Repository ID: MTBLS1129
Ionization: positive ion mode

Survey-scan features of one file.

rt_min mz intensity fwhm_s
3.63 218.977 3.7e3 3
3.63 861.422 3.2e3 3
3.64 115.961 3.1e3 8
3.65 921.906 6.9e3 2
3.65 456.187 4.1e3 2
3.65 234.203 4.0e3 3
3.65 768.086 3.2e3 2
3.65 768.424 8.4e3 2
3.65 921.898 7.8e3 2
3.65 768.255 6.9e3 2
3.65 922.105 6.9e3 2
3.65 921.704 5.4e3 3
3.65 922.307 4.8e3 2
3.65 331.203 4.3e3 2
3.65 257.979 3.9e3 2
3.66 272.933 8.4e3 25
3.66 237.002 5.5e3 5
3.66 257.975 3.8e3 10
3.68 737.402 1.7e4 2
3.68 884.677 1.5e4 2
3.68 884.478 1.4e4 2
3.68 884.881 1.3e4 2
3.68 737.235 1.2e4 2
3.68 885.080 9.0e3 3
3.68 885.282 5.7e3 2
3.68 892.067 3.1e3 2
3.68 737.737 9.8e3 3
3.68 737.070 6.2e3 2
3.68 884.278 4.8e3 2
3.68 743.885 3.5e3 2
3.68 892.277 3.3e3 2
3.69 126.991 4.4e3 8
3.70 218.974 3.9e3 20
3.70 257.979 3.9e3 4
3.72 236.999 5.5e3 13
3.72 184.003 1.3e4 252
3.73 218.977 3.7e3 4
3.73 770.102 3.7e3 2
3.73 660.228 3.2e3 3
3.74 660.367 3.4e3 2
3.74 337.226 3.9e3 2
3.74 301.075 3.2e3 38
3.75 231.907 6.6e3 29
3.75 256.954 3.2e3 66
3.76 326.084 4.5e3 2
3.76 239.966 7.2e3 20
3.77 768.240 8.4e3 2
3.77 218.974 3.7e3 6
3.77 773.415 3.7e3 2
3.77 773.161 3.3e3 2
3.77 765.744 3.2e3 2
3.78 913.894 2.1e4 3
3.78 762.248 2.0e4 2
3.78 914.494 1.7e4 2
3.78 761.582 1.4e4 4
3.78 914.695 9.7e3 2
3.78 913.693 8.4e3 2
3.78 768.574 5.8e3 2
3.78 921.884 5.7e3 3
3.78 922.084 3.6e3 2
3.78 658.636 3.6e3 3
3.78 768.066 5.8e3 3
3.78 921.680 5.4e3 3
3.78 921.477 4.0e3 3
3.78 273.955 3.9e3 8
3.79 273.951 3.9e3 3
3.79 385.147 1.2e4 2
3.79 664.932 3.5e3 2
3.80 665.136 3.2e3 3
3.80 461.152 4.3e3 2
3.80 391.163 3.4e3 2
3.82 204.174 4.8e3 2
3.82 115.960 3.4e3 12
3.83 732.551 4.1e3 11
3.83 844.453 4.0e3 2
3.83 363.216 3.2e3 2
3.83 844.046 3.0e3 3
3.83 676.794 4.1e3 2
3.83 255.010 3.2e3 17
3.84 315.177 4.1e3 3
3.84 758.566 1.1e4 24
3.86 237.002 5.3e3 6
3.86 361.200 4.7e3 2
3.86 282.903 3.2e3 6
3.86 218.151 5.7e3 25
3.86 754.522 3.4e3 2
3.87 282.907 3.1e3 13
3.88 478.327 3.6e3 29
3.89 129.979 3.6e3 236
3.90 784.579 4.8e3 10
3.90 398.761 4.3e3 27
3.91 236.999 5.8e3 12
3.93 760.582 2.1e4 23
3.93 399.769 8.1e3 25
3.93 759.570 5.0e3 26
3.93 257.975 3.7e3 6
3.94 279.092 8.2e3 42
3.94 841.689 3.3e3 2
3.94 218.977 3.5e3 3
3.94 255.010 3.2e3 4
